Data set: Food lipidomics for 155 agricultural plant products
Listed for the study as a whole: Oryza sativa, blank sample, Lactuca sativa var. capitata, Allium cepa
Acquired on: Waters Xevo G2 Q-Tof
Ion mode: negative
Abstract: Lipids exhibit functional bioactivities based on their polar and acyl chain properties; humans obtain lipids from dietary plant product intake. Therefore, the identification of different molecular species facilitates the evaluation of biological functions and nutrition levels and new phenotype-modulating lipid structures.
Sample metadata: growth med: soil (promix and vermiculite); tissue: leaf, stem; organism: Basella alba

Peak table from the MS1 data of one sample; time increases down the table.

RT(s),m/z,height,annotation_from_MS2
48,221.844,9.1e2,
56,219.846,1.3e3,
60,219.845,1.1e3,
61,221.844,1.2e3,
61,176.842,8.8e2,
67,197.807,7.8e2,
67,100.934,1.1e3,
72,176.844,1.2e3,
75,109.040,1.0e3,
77,219.846,1.4e3,
82,176.844,9.9e2,
84,221.844,8.1e2,
88,176.843,1.2e3,
90,559.320,9.1e2,
91,899.463,9.0e2,
91,559.313,1.1e3,
91,221.843,1.0e3,
92,897.454,9.4e2,
96,180.843,1.0e3,
97,219.847,1.4e3,
99,476.279,3.9e3,
99,221.841,8.3e2,
100,477.279,8.2e2,
103,197.809,1.2e3,
103,109.041,7.9e2,
104,564.333,1.3e3,
105,737.414,9.7e2,
105,221.844,9.6e2,
106,176.844,9.6e2,
110,769.437,1.9e3,
110,739.436,9.3e2,
110,485.284,1.5e4,
112,723.434,1.2e3,
112,219.849,1.2e3,
113,786.433,1.3e3,
113,759.409,1.3e3,
113,770.441,8.2e2,
114,767.426,3.9e3,
114,785.423,1.4e3,
114,739.426,1.1e3,
114,219.845,1.1e3,
114,757.398,1.1e3,
114,721.412,1.0e3,
115,540.328,1.4e3,
115,784.414,1.9e3,
116,195.811,9.3e2,
116,540.335,1.8e3,
117,452.280,6.2e3,LPE 16:0; C21H44NO7P [M-H]-
117,566.347,1.6e3,
118,453.282,1.3e3,
118,219.844,1.2e3,
118,566.350,2.0e3,
118,178.843,1.4e3,
118,721.420,8.5e2,
119,478.296,2.4e3,
121,221.842,1.0e3,
124,567.345,7.9e2,
125,478.297,2.1e3,
125,713.416,2.0e3,
125,176.843,1.1e3,
126,915.500,1.2e3,
128,158.976,8.6e2,
129,219.849,8.9e2,
129,769.441,1.3e3,
129,197.809,1.1e3,
129,109.042,9.0e2,
130,821.510,9.8e2,
130,837.514,8.0e2,
131,493.295,2.6e3,
131,493.300,2.8e3,
131,550.353,1.5e3,
132,610.377,1.0e4,
132,627.367,1.0e3,
133,739.433,9.1e2,
138,219.845,1.3e3,
140,743.420,1.8e3,
141,753.447,1.1e4,
141,770.437,3.0e3,
141,743.414,2.7e3,
141,867.421,1.4e3,
144,219.846,1.3e3,
144,766.449,9.6e2,
145,765.445,1.9e3,
146,782.441,8.4e2,
146,221.842,7.8e2,
146,799.492,1.1e3,
147,195.813,8.2e2,
147,645.417,2.9e3,
148,219.845,1.1e3,
148,195.811,8.7e2,
150,219.849,8.0e2,
150,197.808,1.1e3,
151,746.465,8.3e2,
151,221.845,8.4e2,
153,652.422,9.6e2,
154,645.423,1.3e3,
154,195.813,1.1e3,
154,645.414,1.5e3,
155,755.464,1.2e3,
156,634.419,8.9e2,
157,841.484,1.0e3,
157,634.411,8.4e2,
157,805.516,1.0e3,
157,841.496,1.1e3,
158,851.522,3.7e3,
158,869.515,9.9e2,
158,821.505,1.1e3,
158,857.481,8.1e2,
158,867.513,1.8e3,
158,843.502,8.5e2,
159,868.513,2.1e3,
159,158.978,1.0e3,
159,109.040,9.1e2,
159,195.812,8.0e2,
159,821.515,1.2e3,
162,219.846,1.1e3,
163,1003.549,1.4e3,
164,967.567,2.5e3,
164,1013.577,2.1e3,
164,997.578,1.9e3,
164,1030.560,9.2e2,
164,176.846,8.3e2,
164,849.501,1.3e3,
164,176.844,1.1e3,
166,100.933,1.9e3,
167,109.042,8.3e2,
167,669.457,8.3e2,
168,760.478,2.3e3,
169,158.976,8.9e2,
173,669.462,1.0e3,
174,197.809,1.1e3,
174,856.539,2.4e3,
174,255.236,9.1e2,
175,255.231,1.3e3,
177,158.975,1.3e3,
177,868.511,2.7e3,
177,834.510,8.1e2,
178,851.519,7.5e3,
178,805.514,3.8e3,
178,841.495,2.7e3,
178,965.500,1.2e3,
178,826.494,1.5e3,
179,835.524,8.8e3,
179,789.516,2.7e3,
179,787.505,2.2e3,
179,827.498,1.3e3,
179,833.510,1.3e3,
179,949.503,1.1e3,
180,850.517,8.9e2,
181,176.842,9.4e2,
183,617.407,1.7e3,
183,176.844,9.2e2,
183,197.809,1.2e3,
183,195.812,1.1e3,
184,669.451,9.4e2,
184,946.601,1.8e3,
184,945.576,1.0e3,
186,858.551,7.6e3,
186,842.557,9.9e2,
188,853.533,9.6e2,
188,843.498,8.8e2,
188,621.428,9.8e2,
190,619.423,8.7e3,
190,827.494,9.8e2,
191,609.393,1.9e3,
191,836.523,9.8e2,
192,922.606,8.4e2,
194,837.486,4.8e4,
195,834.552,1.1e4,
195,787.474,1.3e3,
195,818.560,1.1e3,
195,800.541,9.0e2,
196,800.559,1.0e3,
196,872.566,1.0e3,
196,607.421,5.3e3,
196,763.461,2.0e3,
196,608.422,1.9e3,
196,953.550,1.5e3,
196,597.393,1.2e3,
198,619.423,1.2e4,
198,860.563,2.7e3,
199,813.484,2.7e3,
199,609.394,2.4e3,
199,860.573,1.8e3,
199,633.438,2.2e3,
200,665.418,8.0e2,
200,736.491,2.1e3,
201,176.845,9.0e2,
202,611.408,3.8e3,
202,283.265,1.8e3,
202,824.550,9.7e2,
202,621.437,1.9e4,
203,848.562,1.5e3,
204,839.499,6.3e4,
204,967.561,1.3e3,
205,855.504,4.2e3,
205,197.809,9.3e2,
207,647.452,3.0e3,
207,765.473,1.9e3,
207,195.810,7.9e2,
